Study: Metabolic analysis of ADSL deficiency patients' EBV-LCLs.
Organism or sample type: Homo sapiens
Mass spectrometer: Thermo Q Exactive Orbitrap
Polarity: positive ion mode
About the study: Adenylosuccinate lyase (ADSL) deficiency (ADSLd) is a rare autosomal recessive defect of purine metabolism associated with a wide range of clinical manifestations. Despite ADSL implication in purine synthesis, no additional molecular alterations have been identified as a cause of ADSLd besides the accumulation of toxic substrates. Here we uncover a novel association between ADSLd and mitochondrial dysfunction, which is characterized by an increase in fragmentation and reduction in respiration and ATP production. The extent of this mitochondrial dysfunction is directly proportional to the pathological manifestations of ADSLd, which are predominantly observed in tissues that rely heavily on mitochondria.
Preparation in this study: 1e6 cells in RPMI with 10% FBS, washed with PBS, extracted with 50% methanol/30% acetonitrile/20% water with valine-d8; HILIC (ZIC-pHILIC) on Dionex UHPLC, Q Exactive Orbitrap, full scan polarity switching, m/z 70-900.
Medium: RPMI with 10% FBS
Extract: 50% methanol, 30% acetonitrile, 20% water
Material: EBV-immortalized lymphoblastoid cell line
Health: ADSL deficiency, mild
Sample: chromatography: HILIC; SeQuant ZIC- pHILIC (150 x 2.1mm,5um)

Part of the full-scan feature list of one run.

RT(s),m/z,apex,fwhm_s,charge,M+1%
379,82.945,1.3e5,18,-,-
380,217.993,2.1e5,10,-,-
380,88.112,1.8e5,9,-,-
380,277.949,1.7e5,9,-,-
380,170.118,1.7e5,16,-,-
380,366.050,1.4e5,15,-,-
380,336.311,1.3e5,20,-,-
380,166.094,8.3e4,11,-,-
383,537.165,1.4e5,7,-,-
383,131.162,1.3e5,14,-,-
384,192.074,3.7e5,16,-,-
385,123.092,2.7e5,19,-,-
385,248.170,2.5e5,10,-,-
385,311.074,2.2e5,21,-,-
385,255.967,1.6e5,21,-,-
385,201.061,1.1e5,9,-,-
387,253.970,2.0e5,16,-,-
387,115.767,1.9e5,19,-,-
387,446.066,1.9e5,24,-,-
387,297.080,1.8e5,20,-,-
388,354.202,8.2e5,31,-,-
388,444.068,6.1e5,25,-,-
388,424.363,2.9e5,121,-,-
389,82.053,5.2e5,289,-,-
389,80.948,3.8e5,16,-,-
389,498.281,3.5e5,16,1,21
389,222.170,1.1e5,13,-,-
390,81.045,9.4e5,55,-,-
390,160.097,7.7e5,33,-,-
390,442.071,5.2e5,26,-,-
390,333.056,3.6e5,16,-,-
390,445.164,2.4e5,15,-,-
390,80.049,2.3e5,15,-,-
390,481.114,1.2e5,18,-,-
390,407.098,9.7e4,19,-,-
392,309.148,8.9e5,23,-,-
392,253.116,7.0e5,16,-,-
392,98.060,2.2e5,16,-,-
392,562.410,1.0e5,13,-,-
393,116.064,8.4e5,19,-,-
393,116.086,7.2e5,14,-,-
393,154.026,2.3e5,14,-,-
394,116.106,1.1e6,21,-,-
394,156.102,8.7e5,24,-,-
394,116.088,5.7e5,10,-,-
394,98.984,2.3e5,11,-,-
395,610.183,1.9e5,11,-,-
395,95.024,1.8e5,13,-,-
395,115.768,8.8e4,6,-,-
397,116.090,4.7e5,13,-,-
397,355.205,2.2e5,26,-,-
398,194.048,1.0e6,18,-,-
398,116.094,4.8e5,6,-,-
398,116.052,3.2e5,21,-,-
399,116.062,9.6e5,15,-,-
399,212.084,2.9e5,14,-,-
399,198.089,1.8e5,23,-,-
400,329.154,3.9e5,11,-,-
400,536.165,2.2e5,9,-,-
400,277.949,1.5e5,19,-,-
402,282.120,2.1e5,34,-,-
402,168.123,1.6e5,4,-,-
403,275.952,1.7e5,15,-,-
404,214.099,3.2e5,36,-,-
404,212.085,3.1e5,33,-,-
404,194.102,2.6e5,14,-,-
404,351.991,1.2e5,4,-,-
405,80.948,2.5e5,28,-,-
405,98.984,2.1e5,5,-,-
405,283.175,1.2e5,10,-,-
405,349.994,1.1e5,4,-,-
407,116.082,6.4e5,5,-,-
407,383.218,1.7e5,13,-,-
407,405.200,1.0e5,6,-,-
407,111.044,9.4e4,10,-,-
408,284.099,2.2e5,19,-,-
409,193.134,2.1e5,40,-,-
409,393.051,1.7e5,15,-,-
409,722.016,1.6e5,21,-,-
409,609.057,1.1e5,14,-,-
410,499.057,5.5e5,18,-,-
410,446.054,4.8e5,18,-,-
410,444.057,4.3e5,16,-,-
410,718.021,3.7e5,23,-,-
410,607.060,1.7e5,13,-,-
410,212.127,1.3e5,21,-,-
410,152.057,1.2e5,15,-,-
410,149.117,1.2e5,8,-,-
410,181.097,1.0e5,28,-,-
410,343.006,9.6e4,21,-,-
410,504.012,9.1e4,11,-,-
412,340.047,4.3e5,19,-,-
412,497.060,4.0e5,18,-,-
412,716.024,2.6e5,23,-,-
412,148.087,2.5e5,139,-,-
412,660.063,1.8e5,18,-,-
412,554.057,1.8e5,14,-,-
412,391.053,1.7e5,15,-,-
412,177.044,1.6e5,19,-,-
412,212.064,1.4e5,18,-,-
412,283.050,1.4e5,15,-,-
412,287.044,1.4e5,15,-,-
413,707.076,4.2e5,18,-,-
413,448.051,3.5e5,18,-,-
413,720.019,2.9e5,20,-,-
413,442.059,2.0e5,14,-,-
413,285.047,2.0e5,15,-,-
413,714.028,1.5e5,19,-,-
413,495.063,1.5e5,15,-,-
413,450.048,1.4e5,14,-,-
413,156.984,1.3e5,29,-,-
413,180.159,1.1e5,43,-,-
413,395.047,1.0e5,14,-,-
413,551.062,9.9e4,15,-,-
413,656.070,9.1e4,9,-,-
413,724.012,9.0e4,14,-,-
414,501.054,4.0e5,19,-,-
414,336.053,2.8e5,18,-,-
414,721.054,2.8e5,18,-,-
414,212.087,2.5e5,28,-,-
414,198.011,2.3e5,24,-,-
414,503.051,2.1e5,18,-,-
414,605.063,1.5e5,24,1,40
414,212.109,9.0e4,20,-,-
414,79.229,8.7e4,11,-,-
415,338.050,6.1e5,15,-,-
415,552.061,1.9e5,14,-,-
415,342.044,1.9e5,16,-,-
415,658.066,1.6e5,15,-,-
415,662.060,1.2e5,16,-,-
417,179.041,1.5e5,15,-,-
418,199.108,4.1e5,23,-,-
418,212.128,1.4e5,15,-,-
420,212.106,2.7e5,29,-,-
420,215.094,1.4e5,24,-,-
420,200.008,8.7e4,19,-,-
422,229.141,1.4e5,15,-,-
422,179.128,9.8e4,18,-,-
422,154.086,9.0e4,15,-,-
423,256.166,2.9e5,34,-,-
423,273.167,2.3e5,24,-,-
423,280.165,1.7e5,21,-,-
423,262.144,1.0e5,11,-,-
423,183.102,9.4e4,13,-,-
423,203.103,8.5e4,28,-,-
424,257.149,2.6e5,46,-,-
424,292.035,2.0e5,18,-,-
424,186.076,1.7e5,31,-,-
424,180.102,1.2e5,36,-,-
424,82.945,1.2e5,29,-,-
424,199.071,1.1e5,8,-,-
424,229.155,1.1e5,26,-,-
424,232.118,1.0e5,10,-,-
424,113.071,1.0e5,30,-,-
425,123.055,4.3e5,139,-,-
425,313.176,2.9e5,154,-,-
425,270.181,2.4e5,11,-,-
425,146.081,2.2e5,34,-,-
425,272.150,2.1e5,49,-,-
425,250.988,1.6e5,13,-,-
425,139.050,1.5e5,8,-,-
425,185.092,1.2e5,25,-,-
425,244.118,1.2e5,14,-,-
425,210.170,1.2e5,25,-,-
425,320.243,1.1e5,29,-,-
425,354.202,1.1e5,6,-,-
425,229.118,1.0e5,13,-,-
425,102.068,9.5e4,5,-,-
425,225.123,9.3e4,18,-,-
425,200.201,8.6e4,24,-,-
425,159.077,8.4e4,21,-,-
427,136.076,9.2e5,29,-,-
427,98.984,3.5e5,11,-,-
427,342.202,2.0e5,9,-,-
427,239.089,1.4e5,9,-,-
427,349.994,1.4e5,13,-,-
427,332.006,1.4e5,15,-,-
427,298.097,1.3e5,11,-,-
427,198.862,1.3e5,14,-,-
427,228.269,1.1e5,10,-,-
427,196.865,1.1e5,11,-,-
427,294.033,9.7e4,23,-,-
427,611.184,8.6e4,33,-,-
428,114.091,1.0e6,8,-,-
428,104.107,8.5e5,21,-,-
428,261.121,5.2e5,13,1,10
428,86.096,3.2e5,15,-,-
428,332.185,3.1e5,154,1,25
428,253.180,2.5e5,52,-,-
428,118.123,2.0e5,20,-,-
428,114.066,1.6e5,21,-,-
428,162.091,1.6e5,5,-,-
428,170.081,1.5e5,11,-,-
428,228.123,1.5e5,45,-,-
428,213.123,1.5e5,31,-,-
428,190.127,1.3e5,25,-,-
428,166.086,1.3e5,35,-,-
428,190.050,1.2e5,15,-,-
428,112.051,1.1e5,11,-,-
428,155.118,9.4e4,18,-,-
428,358.050,8.8e4,11,-,-
428,126.091,8.7e4,18,-,-
429,191.093,1.5e5,20,-,-
429,780.633,1.2e5,24,-,-
429,306.181,1.2e5,13,-,-
429,197.117,1.1e5,10,-,-
429,149.071,1.0e5,10,-,-
429,214.117,8.7e4,30,-,-
429,205.118,8.4e4,11,-,-
430,391.284,1.5e5,38,-,-
430,122.076,1.4e5,5,-,-
430,231.143,9.9e4,16,-,-
432,122.095,1.9e5,16,-,-
432,240.170,1.3e5,5,-,-
432,155.107,8.9e4,28,-,-
432,186.222,8.6e4,14,-,-
433,162.134,1.7e5,11,-,-
433,200.128,1.2e5,40,-,-
433,360.047,9.3e4,11,-,-
433,118.065,8.9e4,35,-,-
434,172.110,9.6e4,10,-,-
434,122.071,8.5e4,19,-,-
434,273.134,8.4e4,39,-,-
435,122.076,3.5e5,11,-,-
435,127.050,1.6e5,24,-,-
435,191.081,1.1e5,18,-,-
435,185.117,8.9e4,16,-,-
435,102.055,8.9e4,10,-,-
437,162.104,9.1e5,29,-,-
437,223.108,1.6e5,20,-,-
437,222.170,1.5e5,38,-,-
437,194.129,9.6e4,10,-,-
437,288.253,9.5e4,24,-,-
437,236.149,8.8e4,28,-,-
437,158.096,8.5e4,15,-,-
438,128.071,7.6e5,25,-,-
438,350.326,2.3e5,157,-,-
438,144.079,1.0e5,21,-,-
438,275.103,9.1e4,19,-,-
438,172.170,8.9e4,9,-,-
438,199.180,8.9e4,9,-,-
438,237.196,8.7e4,10,-,-
439,99.055,4.1e5,164,-,-
439,249.135,3.4e5,173,-,-
439,123.044,3.3e5,18,-,-
439,126.074,3.1e5,140,1,14
439,226.045,2.6e5,15,-,-
439,200.173,2.4e5,39,-,-
439,172.097,2.3e5,54,-,-
439,248.027,2.3e5,14,-,-
439,452.394,2.3e5,57,-,-
439,202.180,2.1e5,54,-,-
439,147.044,2.0e5,18,-,-
439,256.175,1.5e5,23,-,-
439,119.049,1.3e5,15,-,-
439,141.066,1.3e5,9,-,-
439,183.078,1.2e5,25,-,-
439,128.107,1.2e5,9,-,-
439,105.954,1.1e5,6,-,-
439,178.107,1.1e5,6,-,-
439,110.071,1.1e5,6,-,-
439,236.073,1.1e5,9,-,-
439,153.091,1.0e5,23,-,-
439,102.068,9.7e4,5,-,-
440,149.023,2.8e5,159,-,-
440,139.050,1.9e5,13,-,-
440,101.060,1.8e5,30,-,-
440,290.161,1.4e5,29,-,-
440,337.177,1.2e5,9,-,-
440,144.065,1.1e5,15,-,-
440,216.123,1.1e5,6,-,-
440,107.060,1.0e5,9,-,-
440,164.067,9.8e4,20,-,-
442,198.112,1.4e5,24,-,-
442,90.055,1.2e5,6,-,-
442,150.055,1.0e5,19,-,-
444,104.107,9.2e5,13,-,-
444,81.045,8.9e5,40,-,-
444,162.090,7.8e5,11,-,-
444,102.091,6.7e5,30,-,-
444,215.125,4.0e5,11,-,-
444,86.096,2.7e5,9,-,-
444,273.167,2.6e5,10,-,-
444,193.095,1.6e5,13,-,-
444,122.066,1.6e5,14,-,-
444,186.113,1.4e5,74,-,-
444,224.186,1.1e5,35,-,-
444,174.992,1.1e5,9,-,-
444,275.258,1.0e5,15,-,-
444,200.059,9.5e4,10,-,-
444,217.118,9.3e4,29,-,-
444,149.100,9.3e4,10,-,-
445,74.096,6.5e5,44,-,-
445,82.053,5.5e5,142,-,-
445,139.018,4.9e5,25,-,-
445,162.138,4.3e5,8,-,-
445,162.085,3.3e5,5,-,-
445,162.172,2.5e5,8,-,-
445,95.024,2.1e5,13,-,-
445,122.096,1.9e5,13,-,-
445,206.140,1.8e5,15,-,-
445,167.082,1.8e5,35,-,-
445,162.148,1.6e5,9,-,-
445,89.071,1.5e5,14,-,-
445,245.149,1.3e5,35,-,-
445,122.044,1.1e5,20,-,-
445,188.128,1.1e5,6,-,-
447,162.122,8.9e5,23,-,-
447,95.060,6.2e5,215,-,-
447,162.127,3.1e5,13,-,-
447,100.112,2.5e5,29,-,-
447,123.078,2.1e5,18,-,-
447,512.415,1.9e5,10,-,-
448,126.055,4.2e5,86,-,-
448,132.066,2.6e5,13,-,-
448,111.055,1.8e5,35,-,-
448,151.033,1.7e5,20,-,-
448,177.055,1.3e5,33,-,-
451,103.039,2.6e5,11,-,-
451,122.096,1.7e5,4,-,-
452,162.055,8.5e5,14,-,-
452,162.167,5.3e5,15,-,-
452,162.086,4.9e5,5,-,-
452,162.123,4.5e5,24,-,-
452,208.108,2.5e5,164,-,-
453,162.170,5.9e5,9,-,-
453,136.112,3.7e5,113,-,-
454,162.090,6.7e5,11,-,-
454,162.101,4.8e5,20,-,-
454,610.183,2.0e5,30,-,-
454,162.078,1.5e5,18,-,-
457,406.203,1.6e5,9,-,-
458,198.185,1.3e5,14,-,-
458,520.333,1.1e5,11,-,-
459,162.134,8.4e5,10,-,-
459,162.097,3.4e5,20,-,-
459,162.126,3.4e5,9,-,-
459,205.108,1.9e5,65,-,-
459,142.123,1.4e5,8,-,-
459,146.135,1.2e5,10,-,-
459,279.101,1.0e5,19,-,-
459,158.096,1.0e5,11,-,-
461,208.128,1.7e5,100,-,-
462,139.018,4.7e5,15,-,-
462,146.123,3.1e5,23,-,-
462,211.144,2.3e5,25,-,-
462,162.128,2.2e5,8,-,-
462,144.928,2.1e5,85,-,-
462,274.910,1.8e5,27,-,-
462,174.113,1.6e5,10,-,-
462,162.172,1.4e5,5,-,-
462,570.457,1.1e5,13,-,-
462,483.409,8.9e4,11,-,-
463,162.107,1.0e6,8,-,-
463,146.110,3.0e5,16,-,-
463,98.984,2.7e5,8,-,-
463,364.342,1.4e5,75,-,-
463,212.084,1.3e5,4,-,-
463,172.170,8.9e4,13,-,-
463,158.174,8.8e4,8,-,-
464,171.110,1.5e5,8,-,-
464,296.918,1.2e5,29,-,-
464,128.107,1.0e5,34,-,-
466,190.098,3.7e5,178,-,-
466,144.066,1.5e5,13,-,-
466,149.117,1.1e5,66,-,-
466,168.066,1.1e5,123,-,-
466,172.133,1.1e5,13,-,-
467,146.099,1.7e5,9,-,-
467,242.158,9.7e4,75,-,-
468,102.068,1.4e5,43,-,-
468,101.060,1.4e5,58,-,-
468,164.136,1.3e5,6,-,-
468,214.117,9.7e4,18,-,-
468,158.118,9.6e4,86,-,-
468,336.311,9.5e4,89,-,-
468,194.129,9.1e4,11,-,-
468,124.076,8.5e4,19,-,-
470,204.087,2.6e5,29,-,-
470,127.087,2.6e5,120,-,-
470,161.092,2.2e5,28,-,-
470,156.138,1.5e5,53,-,-
471,216.123,1.2e5,82,-,-
472,114.091,9.5e5,5,-,-
472,146.113,3.0e5,11,-,-
472,146.101,1.4e5,13,-,-
472,146.138,1.3e5,8,-,-
472,228.269,1.3e5,24,-,-
472,186.222,9.2e4,23,-,-
472,151.087,8.9e4,46,-,-
473,148.122,1.8e5,23,-,-
473,139.050,1.8e5,15,-,-
473,148.124,1.3e5,18,-,-
473,212.128,1.2e5,8,-,-
473,217.118,1.1e5,100,-,-
473,130.123,8.7e4,65,-,-
475,81.045,9.8e5,108,-,-
475,104.107,7.0e5,20,-,-
475,105.042,4.0e5,25,-,-
475,86.096,2.7e5,9,-,-
